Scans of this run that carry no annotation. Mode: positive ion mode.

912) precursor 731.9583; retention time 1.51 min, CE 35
strong (>30%): 89.0599 133.0864
medium (5-30%): 87.0442 140.9699 177.1128 199.1258 396.0137 527.4896 579.8267 589.1908

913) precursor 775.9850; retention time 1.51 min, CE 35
strong (>30%): 89.0592 133.0854 177.1113 220.1043 239.7263 285.0071 355.0694 409.9937 520.8801 765.3519

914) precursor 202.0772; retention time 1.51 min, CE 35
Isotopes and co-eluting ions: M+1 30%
strong (>30%): 202.0770
weak (<5%): 86.1123 88.9303 141.9176 150.8136

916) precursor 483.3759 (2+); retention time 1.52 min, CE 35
strong (>30%): 133.0855 147.3482 147.3580 147.3682 173.4623 177.1115 199.1255 221.1374 639.8461 829.6586

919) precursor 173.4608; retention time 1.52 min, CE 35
strong (>30%): 55.8930 86.8646 89.9073 147.0084

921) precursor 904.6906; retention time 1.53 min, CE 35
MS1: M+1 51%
strong (>30%): 133.0856 136.1227 149.8640 153.0023 173.1520 284.9453 382.0151 399.3032 645.4152 693.0183

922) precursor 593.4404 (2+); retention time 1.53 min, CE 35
strong (>30%): 133.0853 147.3456 147.3546 147.3637 147.3827 166.5394 167.5566 173.4602 292.4371 547.8339

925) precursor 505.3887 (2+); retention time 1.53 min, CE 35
strong (>30%): 133.0853 173.4638 177.1113 221.1380 362.2221
medium (5-30%): 199.1248 233.1256 385.3688 547.3309 733.8606

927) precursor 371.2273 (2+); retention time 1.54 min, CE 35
strong (>30%): 173.4623
medium (5-30%): 129.0178 181.0979 192.9925 224.8066 254.0636 268.2624 287.0821 293.3080 305.6922

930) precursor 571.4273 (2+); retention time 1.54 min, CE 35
strong (>30%): 133.0853 173.4614 177.1114
medium (5-30%): 170.7265 199.1241 221.1375 227.4369 428.7636 563.4160 867.3308

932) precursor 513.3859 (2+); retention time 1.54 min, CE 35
strong (>30%): 133.0853 173.4593 177.1117 572.6596 668.5948 1004.0348
medium (5-30%): 232.3173 280.7205 564.5172 923.0337

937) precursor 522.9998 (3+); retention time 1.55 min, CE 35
strong (>30%): 133.0853 173.4571 173.4679 177.1115 221.1369
medium (5-30%): 199.1243 243.1493 409.2466 426.2697 844.4948

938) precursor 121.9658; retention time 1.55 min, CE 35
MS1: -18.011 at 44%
strong (>30%): 71.0914 86.0126 86.9864 88.0810 90.9708 93.0568 94.0648 96.0721 107.0726

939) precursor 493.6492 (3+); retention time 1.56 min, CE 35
strong (>30%): 133.0852 173.4597 177.1114
medium (5-30%): 199.6257 205.3936 246.0567 322.4120 328.8383 403.1374 420.0368

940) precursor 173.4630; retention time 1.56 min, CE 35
strong (>30%): 101.0233 113.8630 143.1618 144.1236 151.0255

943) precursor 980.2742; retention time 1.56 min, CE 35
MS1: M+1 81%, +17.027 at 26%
strong (>30%): 149.0444 225.0420 239.0939 299.0609 355.0693 359.0276 429.0880
medium (5-30%): 281.0503 344.9762 503.1075

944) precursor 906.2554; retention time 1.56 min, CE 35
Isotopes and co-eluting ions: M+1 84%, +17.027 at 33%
strong (>30%): 225.0423 239.0941 285.0089 299.0608 355.0692 359.0277 429.0878
medium (5-30%): 149.0443 167.0548 221.0838

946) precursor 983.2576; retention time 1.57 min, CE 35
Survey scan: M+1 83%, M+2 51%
strong (>30%): 225.0421 285.0086 299.0608 355.0693 356.0702 357.0674 359.0277 371.1010 429.0882
medium (5-30%): 431.0870

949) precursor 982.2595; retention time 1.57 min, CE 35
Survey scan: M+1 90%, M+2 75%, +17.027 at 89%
strong (>30%): 285.0084 299.0605 355.0688 359.0274 371.1003 429.0872
medium (5-30%): 149.0440 225.0419 281.0498 445.1183

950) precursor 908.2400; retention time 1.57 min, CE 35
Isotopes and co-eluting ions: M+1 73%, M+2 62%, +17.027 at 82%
strong (>30%): 225.0420 285.0088 299.0608 355.0693 359.0279 371.1008 429.0881
medium (5-30%): 149.0442 281.0503 431.0857

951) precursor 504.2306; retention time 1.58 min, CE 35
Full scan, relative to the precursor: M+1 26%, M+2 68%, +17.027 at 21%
strong (>30%): 77.0028 89.0594 218.8680 272.1690 281.7910 383.9656 411.1584 424.2715 459.0388 459.0750

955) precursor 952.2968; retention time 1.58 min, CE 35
strong (>30%): 126.1684 172.9957 175.7949 186.1436 282.3143 306.3282 315.1998 355.0704 688.2997 734.8043

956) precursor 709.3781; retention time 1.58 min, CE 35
strong (>30%): 440.2094 495.2690 496.2721 552.3350 608.3977 664.4609
medium (5-30%): 383.1434 384.1469 439.2059 551.3315

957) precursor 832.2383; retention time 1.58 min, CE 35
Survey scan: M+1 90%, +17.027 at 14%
strong (>30%): 299.0606 355.0690
medium (5-30%): 221.0835 225.0421 239.0940 281.0501 285.0086 344.9757 359.0275 415.0360

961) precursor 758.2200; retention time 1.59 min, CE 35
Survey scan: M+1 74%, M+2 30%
strong (>30%): 299.0608 359.0277 429.0879 503.1064
medium (5-30%): 149.0443 225.0421 281.0502 344.9760 355.0692 415.0361

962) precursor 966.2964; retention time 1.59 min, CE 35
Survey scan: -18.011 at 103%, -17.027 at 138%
strong (>30%): 167.0545 285.0107 299.0603 355.0688 359.0278 429.0891 609.7982 630.2071 664.9853 744.5251

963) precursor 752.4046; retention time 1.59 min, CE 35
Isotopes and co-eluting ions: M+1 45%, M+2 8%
strong (>30%): 711.3784
medium (5-30%): 695.3469 752.4043
weak (<5%): 331.1450 473.1490 489.1801 639.2854 655.3157 679.3156 710.3809

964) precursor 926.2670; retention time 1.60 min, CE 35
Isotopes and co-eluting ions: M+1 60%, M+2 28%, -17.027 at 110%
strong (>30%): 225.0418 285.0085 299.0604 355.0688 356.0697 357.0664 359.0274 371.1004 429.0874 431.0862

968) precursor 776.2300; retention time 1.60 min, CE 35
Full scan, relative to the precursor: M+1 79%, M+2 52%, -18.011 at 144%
strong (>30%): 285.0085 299.0605 355.0689 359.0274 371.1004 429.0873
medium (5-30%): 223.0628 225.0420 281.0500 445.1187

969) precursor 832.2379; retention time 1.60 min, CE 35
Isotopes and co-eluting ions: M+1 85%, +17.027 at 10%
strong (>30%): 225.0422 285.0088 299.0608 300.0614 355.0694 356.0701 359.0278 371.1010
medium (5-30%): 372.1017 430.0886

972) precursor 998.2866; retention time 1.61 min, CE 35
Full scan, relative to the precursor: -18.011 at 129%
strong (>30%): 285.0086 299.0605 355.0692 359.0276 371.1005 429.0877
medium (5-30%): 149.0441 225.0419 281.0500 445.1192

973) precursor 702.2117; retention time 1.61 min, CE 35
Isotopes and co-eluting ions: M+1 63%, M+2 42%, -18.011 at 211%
strong (>30%): 91.0569 223.0628 225.0420 285.0086 299.0605 355.0690 359.0275 371.1005 429.0873
medium (5-30%): 445.1187

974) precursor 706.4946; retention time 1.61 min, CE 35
strong (>30%): 383.1430 439.2060 495.2685 551.3310 607.3942 663.4576
medium (5-30%): 91.0575 301.0607 327.0798 357.0694

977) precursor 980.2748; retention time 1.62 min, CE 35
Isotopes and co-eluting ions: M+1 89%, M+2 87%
strong (>30%): 221.0834 225.0421 239.0939 299.0605 355.0690 359.0274 429.0872 503.1057
medium (5-30%): 285.0085 344.9756

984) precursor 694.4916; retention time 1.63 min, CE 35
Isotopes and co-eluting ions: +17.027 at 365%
strong (>30%): 439.2025 495.2646 551.3261 607.3887 663.4512
medium (5-30%): 245.7322 383.1408 409.4577 492.5789 621.3677

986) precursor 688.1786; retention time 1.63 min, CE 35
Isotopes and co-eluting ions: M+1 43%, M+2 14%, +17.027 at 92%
strong (>30%): 223.0627 225.0422 285.0087 299.0605 300.0610 301.0584 355.0693 357.0671 361.0251 431.0858

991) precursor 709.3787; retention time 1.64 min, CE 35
strong (>30%): 440.2092 495.2688 496.2720 552.3347 608.3976 664.4607
medium (5-30%): 383.1432 384.1468 439.2059 551.3313

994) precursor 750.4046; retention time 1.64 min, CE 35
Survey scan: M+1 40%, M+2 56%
strong (>30%): 709.3787
medium (5-30%): 693.3476 750.4049
weak (<5%): 331.1450 471.1502 487.1811 637.2842 653.3160 677.3165 734.3740

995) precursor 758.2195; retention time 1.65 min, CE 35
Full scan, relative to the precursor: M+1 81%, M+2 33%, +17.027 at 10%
strong (>30%): 299.0605 359.0277 429.0876 503.1063
medium (5-30%): 149.0440 167.0546 281.0502 344.9754 355.0692 415.0361

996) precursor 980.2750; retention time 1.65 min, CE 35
strong (>30%): 225.0422 285.0087 299.0607 355.0692 359.0276 429.0875
medium (5-30%): 167.0548 239.0941 371.1007 431.0864

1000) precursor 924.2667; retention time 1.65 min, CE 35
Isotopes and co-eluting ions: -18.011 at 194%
strong (>30%): 285.0086 299.0606 355.0692 359.0279 371.1010 429.0878
medium (5-30%): 223.0630 225.0420 281.0502 445.1188

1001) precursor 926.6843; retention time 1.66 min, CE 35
strong (>30%): 223.0629 285.0088 299.0607 355.0691 356.0693 357.0669 359.0276 371.1009 429.0883
medium (5-30%): 225.0420

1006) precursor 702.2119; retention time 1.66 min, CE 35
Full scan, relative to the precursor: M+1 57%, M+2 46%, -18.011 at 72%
strong (>30%): 91.0570 223.0629 225.0423 285.0088 299.0607 355.0692 359.0276 371.1007 429.0875
medium (5-30%): 445.1187

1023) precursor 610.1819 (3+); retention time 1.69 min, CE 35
strong (>30%): 355.0688 610.1813
medium (5-30%): 239.0938 285.0083 285.2774 299.0604 343.3197 415.0357 418.9940 593.4960

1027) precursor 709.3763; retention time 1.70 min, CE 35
strong (>30%): 439.2057 440.2096 495.2682 496.2718 552.3345 608.3975 664.4610
medium (5-30%): 327.0800 383.1434 384.1469

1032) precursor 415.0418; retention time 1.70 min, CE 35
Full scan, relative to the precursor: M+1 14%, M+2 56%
strong (>30%): 116.0524 415.0416
medium (5-30%): 88.0212 172.1148 229.9721
weak (<5%): 128.1429 268.0234 286.0343 339.0968 370.1287

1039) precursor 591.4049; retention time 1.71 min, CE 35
strong (>30%): 89.0593 132.0664 151.0957 157.9662 247.8474 438.1801

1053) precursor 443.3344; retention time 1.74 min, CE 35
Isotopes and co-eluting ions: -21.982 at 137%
strong (>30%): 443.3331
weak (<5%): 98.0616 98.0886 243.0522 280.8688 362.8313 376.1667

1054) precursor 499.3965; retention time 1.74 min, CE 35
strong (>30%): 133.1008 209.8485 224.2065 270.8307 296.9220 373.2585

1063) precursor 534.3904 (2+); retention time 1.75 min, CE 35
strong (>30%): 133.0852 173.4596 177.1114 964.7109
medium (5-30%): 219.1222 221.1373 313.3075 723.4335 965.7151 1050.7454

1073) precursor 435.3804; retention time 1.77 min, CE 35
strong (>30%): 87.0438 89.0594 109.1438 203.9290

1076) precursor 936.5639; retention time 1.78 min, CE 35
strong (>30%): 105.0694 115.1069 144.8326 306.0224 439.9364 443.0138 522.6790 566.2084 621.2199 790.6655

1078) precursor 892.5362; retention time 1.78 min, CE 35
strong (>30%): 105.0693 133.0857 138.8621 250.2148 252.2841 298.3407 301.1773 369.4132 427.8870 889.2340

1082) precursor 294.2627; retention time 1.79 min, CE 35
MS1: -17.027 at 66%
strong (>30%): 67.0538 81.0693 83.0851 93.0693 95.0851 109.1007 119.0848 121.1006 259.2048 277.2150

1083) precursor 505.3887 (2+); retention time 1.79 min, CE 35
strong (>30%): 133.0855 177.1116 362.2215
medium (5-30%): 199.1246 221.1377 243.1508 362.7232 503.3051 547.3308 591.3566

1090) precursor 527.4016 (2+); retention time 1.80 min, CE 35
strong (>30%): 133.0854 177.1116 221.1378 384.2357
medium (5-30%): 199.1246 243.1507 510.4088 518.8889 547.3325 591.3585

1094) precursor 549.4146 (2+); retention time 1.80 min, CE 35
strong (>30%): 133.0853 177.1114 221.1376
medium (5-30%): 173.4585 199.1245 243.1504 406.2477 406.7498 591.3580 696.4357

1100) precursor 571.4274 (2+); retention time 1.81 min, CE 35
strong (>30%): 133.0854 177.1115 221.1377
medium (5-30%): 117.0904 173.4613 199.1246 243.1507 341.3411 428.2616 562.9152

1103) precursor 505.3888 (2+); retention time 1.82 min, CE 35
strong (>30%): 133.0853 177.1113 363.7258 507.2699 507.3284
medium (5-30%): 134.0886 147.3425 178.1147 363.2234 498.3779

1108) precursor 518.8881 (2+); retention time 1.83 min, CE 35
strong (>30%): 133.0853 173.4622 177.1115 503.3050
medium (5-30%): 144.8852 221.1367 338.4924 370.8079 453.9333 547.3308

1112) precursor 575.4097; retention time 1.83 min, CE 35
strong (>30%): 575.4113
medium (5-30%): 89.0593 295.0604 337.3007 428.9767 534.4871 565.8838

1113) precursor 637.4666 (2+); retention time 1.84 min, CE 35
strong (>30%): 133.0853 177.1114
medium (5-30%): 117.0904 134.0887 199.1245 221.1376 341.3409 629.4548 629.9571 1037.7723

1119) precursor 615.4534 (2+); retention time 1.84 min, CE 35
strong (>30%): 133.0853 177.1114 221.1374
medium (5-30%): 199.1245 265.1635 309.1893 341.3407 385.3676 723.4350 949.7199

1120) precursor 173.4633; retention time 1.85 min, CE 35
strong (>30%): 51.0354 53.0651 57.0696 59.0489 60.8979 79.9152 84.9056 163.8602
medium (5-30%): 68.9800 107.9660

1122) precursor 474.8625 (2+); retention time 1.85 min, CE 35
strong (>30%): 133.0853 177.1113
medium (5-30%): 147.3424 147.3523 147.3623 147.3729 173.4613 468.0155 610.5588 683.5958

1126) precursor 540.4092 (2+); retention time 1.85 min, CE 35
strong (>30%): 133.0853 173.4657
medium (5-30%): 155.0983 173.4559 177.1117 221.1376 283.1743 327.2007 524.4242 1036.7644

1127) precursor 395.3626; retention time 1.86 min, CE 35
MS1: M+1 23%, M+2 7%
strong (>30%): 184.2052 185.2081 379.3584
medium (5-30%): 79.0377 186.2121

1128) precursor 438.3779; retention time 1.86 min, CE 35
strong (>30%): 395.3622
medium (5-30%): 89.0591 184.2052 377.3522
weak (<5%): 115.0748 133.0857 166.1585 177.2304 271.2052 346.1726

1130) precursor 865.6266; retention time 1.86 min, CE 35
strong (>30%): 865.6179
weak (<5%): 105.0692 133.0852 184.0457 186.1170 196.9225 219.2445 364.4280 612.0706 820.2466

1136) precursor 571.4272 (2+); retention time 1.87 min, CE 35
strong (>30%): 133.0853 173.4621 177.1114 221.1373
medium (5-30%): 117.0903 199.1245 341.3411 428.2602 696.4352 784.4885

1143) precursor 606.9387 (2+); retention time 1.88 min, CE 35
strong (>30%): 133.0853 173.4593 177.1115
medium (5-30%): 117.0904 173.4715 221.1378 243.1507 353.2151 422.7180 1117.7588

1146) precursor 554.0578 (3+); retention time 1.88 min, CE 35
strong (>30%): 147.3562 147.3662 147.3750 173.4640 177.1117 223.0629 285.0094 355.0706 429.3202 1543.1752

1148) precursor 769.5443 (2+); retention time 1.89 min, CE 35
strong (>30%): 133.0853 177.1114
medium (5-30%): 134.0887 173.4576 199.1246 221.1374 341.3406 761.5307 762.0355 1257.9006

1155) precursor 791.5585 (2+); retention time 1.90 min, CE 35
strong (>30%): 133.0854 177.1115 791.5673
medium (5-30%): 221.1378 283.1749 341.3412 385.3682 783.0457 783.5497 1345.9543

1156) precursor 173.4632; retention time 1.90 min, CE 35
strong (>30%): 173.4611
medium (5-30%): 93.8923 112.7171 131.2818 144.6268

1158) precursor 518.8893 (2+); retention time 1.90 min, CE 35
strong (>30%): 133.0853 173.4596 177.1113 503.3049
medium (5-30%): 117.0906 134.0885 199.1246 221.1376 283.1746 547.3294

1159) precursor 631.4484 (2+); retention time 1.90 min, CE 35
strong (>30%): 133.0854 177.1114 199.1244
medium (5-30%): 117.0906 147.3522 147.3622 173.4572 173.4650 221.1378 229.6507

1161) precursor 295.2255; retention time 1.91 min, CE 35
strong (>30%): 67.0539 69.0695 81.0695 83.9889 105.0694 109.1004 197.8586 227.0520 228.8848 295.2233

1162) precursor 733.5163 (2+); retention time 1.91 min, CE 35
strong (>30%): 133.0853 173.4610 177.1114
medium (5-30%): 221.1376 313.3090 357.3350 725.5042 733.5190 1140.8107 1184.8354

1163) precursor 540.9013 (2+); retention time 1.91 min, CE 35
strong (>30%): 133.0852 173.4627 177.1114
medium (5-30%): 117.0903 199.1246 221.1375 243.1502 283.1742 327.2009 503.3059

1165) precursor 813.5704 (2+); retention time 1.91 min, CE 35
strong (>30%): 177.1113 221.1375 806.0605 815.0735
medium (5-30%): 173.4599 221.6395 341.3408 806.5610 1138.6989 1346.9498

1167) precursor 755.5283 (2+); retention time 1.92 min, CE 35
strong (>30%): 133.0853 173.4629 177.1113
medium (5-30%): 221.1375 357.3354 747.5184 755.5305 1048.6428 1184.8513 1273.8931

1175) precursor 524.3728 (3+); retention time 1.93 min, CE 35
strong (>30%): 133.0853 177.1114
medium (5-30%): 173.4564 173.4659 199.1245 221.1374 313.3089 357.3353 507.4230 591.3575

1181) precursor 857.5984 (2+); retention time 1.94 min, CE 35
strong (>30%): 173.4562 173.4658 177.1114 199.1245 221.1373 341.3410 849.5853 850.0847 859.1008
medium (5-30%): 1389.9854

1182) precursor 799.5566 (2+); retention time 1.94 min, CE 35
strong (>30%): 133.0853 177.1114 221.1374 799.5527
medium (5-30%): 173.4641 199.1244 265.1635 313.3093 357.3358 791.5437

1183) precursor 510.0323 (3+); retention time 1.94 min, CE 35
strong (>30%): 133.0853 173.4568 173.4662 177.1114 221.1377
medium (5-30%): 199.1247 283.1748 480.1124 925.0026 930.9059

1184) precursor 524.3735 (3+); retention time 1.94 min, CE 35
strong (>30%): 133.0853 177.1114 221.1378
medium (5-30%): 134.0888 199.1243 251.6641 265.1638 283.1733 313.3091 635.3815

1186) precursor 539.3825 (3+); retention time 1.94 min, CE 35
strong (>30%): 173.4585 177.1114 221.1377
medium (5-30%): 199.1249 243.1505 309.1892 313.3090 341.7769 357.3357 799.5506

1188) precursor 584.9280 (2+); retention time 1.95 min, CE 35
strong (>30%): 133.0853 173.4631 177.1113
medium (5-30%): 117.0907 173.4539 175.0964 199.1245 221.1377 341.3410 723.4349

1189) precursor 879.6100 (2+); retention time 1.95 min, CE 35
strong (>30%): 173.4586 177.1113 221.1374
medium (5-30%): 199.1243 229.6502 265.1638 1213.8848 1389.9806 1435.0035 1479.0361

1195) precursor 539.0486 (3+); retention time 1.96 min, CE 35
strong (>30%): 173.4624 177.1114 199.1250 221.1375
medium (5-30%): 134.0887 240.7123 243.1502 313.3095 612.8762 927.1551

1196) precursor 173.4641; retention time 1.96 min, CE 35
strong (>30%): 58.0725 64.9927 69.8831 103.9817

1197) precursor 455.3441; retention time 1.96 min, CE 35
strong (>30%): 87.9725 89.0593 133.0851 164.1063 256.8875 259.8973

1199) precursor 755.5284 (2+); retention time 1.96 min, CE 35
strong (>30%): 133.0853 177.1114 755.5286
medium (5-30%): 199.1246 221.1377 313.3094 357.3362 747.5197 960.5947 1229.8744

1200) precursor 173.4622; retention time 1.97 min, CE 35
strong (>30%): 60.9768 92.9318 100.1172 155.1795

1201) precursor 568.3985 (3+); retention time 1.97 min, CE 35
strong (>30%): 173.4613 177.1114 221.1375
medium (5-30%): 155.0985 199.1247 229.6509 265.1642 353.2156 357.3358 777.5421

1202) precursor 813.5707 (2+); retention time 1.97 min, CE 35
strong (>30%): 173.4595 177.1114 221.1377 806.0568
medium (5-30%): 173.4687 341.3402 353.2160 385.3690 805.5621 1389.9698

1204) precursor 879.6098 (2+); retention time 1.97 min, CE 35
strong (>30%): 147.3435 147.3524 147.3610 173.4574 177.1113 594.6969 881.1119 881.6122
medium (5-30%): 561.4907 1531.5999

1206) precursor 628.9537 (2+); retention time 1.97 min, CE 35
strong (>30%): 133.0852 173.4618 177.1111 221.1376
medium (5-30%): 117.0905 219.1221 341.3422 344.8998 441.3773 1212.8694

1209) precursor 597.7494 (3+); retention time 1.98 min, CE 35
strong (>30%): 173.4615 177.1114 221.1374
medium (5-30%): 199.1248 243.1506 265.1632 313.3087 591.3604 678.9120 1008.7321

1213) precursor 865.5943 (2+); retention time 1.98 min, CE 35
strong (>30%): 173.4577 173.4674 177.1113 221.1372 865.6060
medium (5-30%): 309.1901 353.2170 367.0787 857.5635 1405.9664

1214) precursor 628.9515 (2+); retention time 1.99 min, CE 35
strong (>30%): 133.0853 173.4612 177.1112
medium (5-30%): 117.0906 199.1243 221.1374 353.2177 385.3677 1212.8722 1213.8823

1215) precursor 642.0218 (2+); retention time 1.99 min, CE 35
strong (>30%): 173.4618
medium (5-30%): 133.0851 233.1404 274.6963 311.8880 334.7625 483.8370 529.4223 622.4847 814.4052

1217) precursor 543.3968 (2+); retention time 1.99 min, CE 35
strong (>30%): 105.0693 133.0852 177.1113 221.1376
medium (5-30%): 147.3454 147.3570 147.3667 147.3763 173.4624 265.1631

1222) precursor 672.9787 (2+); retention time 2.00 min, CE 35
strong (>30%): 133.0853 173.4562 173.4659 177.1113 221.1376
medium (5-30%): 385.3689 811.4841 916.5607 1124.8167 1300.9236

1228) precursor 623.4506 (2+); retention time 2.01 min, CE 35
strong (>30%): 133.0852 173.4597 177.1115 616.9437
medium (5-30%): 117.0905 134.0886 221.1374 745.4178 833.4653 1057.7151

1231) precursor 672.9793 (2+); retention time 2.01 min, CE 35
strong (>30%): 133.0853 173.4614 1300.9220
medium (5-30%): 175.0959 177.1117 199.1240 221.1381 223.4959 372.9775 521.4887

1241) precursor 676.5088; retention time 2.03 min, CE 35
strong (>30%): 89.0590 102.0689 111.9853 133.0852 167.8197 220.1795 270.0291 271.2028 407.1451 547.9154

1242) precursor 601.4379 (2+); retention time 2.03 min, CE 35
strong (>30%): 133.0851 134.0887 147.3500 147.3603 147.3701 173.4584 177.1114 380.1574 426.1565 711.9491

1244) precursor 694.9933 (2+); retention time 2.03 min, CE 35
strong (>30%): 133.0853 177.1114
medium (5-30%): 173.4623 199.1242 221.1376 309.1896 385.3679 605.8514 1004.6099 1344.9442

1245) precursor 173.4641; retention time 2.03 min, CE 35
strong (>30%): 50.0167 73.9757 95.9370 120.9540 143.8302 161.0737

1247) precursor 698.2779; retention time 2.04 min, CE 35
strong (>30%): 89.0598 103.0392 133.0862 177.1127
medium (5-30%): 87.0441 107.0411 299.9773 341.3426 478.6747 608.8486

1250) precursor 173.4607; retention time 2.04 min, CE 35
strong (>30%): 71.0265 84.9261 95.9858 108.1052 117.0113

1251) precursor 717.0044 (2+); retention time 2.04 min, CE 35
strong (>30%): 133.0852 173.4595 177.1113
medium (5-30%): 219.1217 221.1375 341.3392 353.2164 1080.8088 1388.9734 1394.9186

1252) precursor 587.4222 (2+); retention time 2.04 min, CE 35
strong (>30%): 133.0853 173.4582 177.1113
medium (5-30%): 173.4672 221.1375 221.6396 243.6504 368.7233 423.3000 604.9196

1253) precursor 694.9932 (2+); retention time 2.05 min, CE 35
strong (>30%): 133.0852 173.4631 177.1113
medium (5-30%): 221.1375 283.2620 687.9796 696.4999 1066.7830 1345.9492 1346.9628

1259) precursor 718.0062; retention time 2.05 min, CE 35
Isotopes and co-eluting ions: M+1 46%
strong (>30%): 89.0599 133.0863
medium (5-30%): 85.1013 87.0443 90.0632 117.0911 177.1128 221.1387 341.3422
weak (<5%): 97.1011

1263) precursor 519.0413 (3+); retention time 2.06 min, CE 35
strong (>30%): 133.0852 177.1113
medium (5-30%): 173.4622 175.0959 199.1246 221.1375 341.3402 591.3535 635.3816 948.7187

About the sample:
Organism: Homo sapiens
Mass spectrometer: Obitrap ID-X Tribrid
Study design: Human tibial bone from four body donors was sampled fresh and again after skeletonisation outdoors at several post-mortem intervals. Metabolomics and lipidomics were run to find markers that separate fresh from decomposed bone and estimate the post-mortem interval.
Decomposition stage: Skeletonised
Time: 219 days post-mortem
Material: tibial bone
Clinical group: deceased body donor
Method: HILIC, positive ESI, metabolomics
Data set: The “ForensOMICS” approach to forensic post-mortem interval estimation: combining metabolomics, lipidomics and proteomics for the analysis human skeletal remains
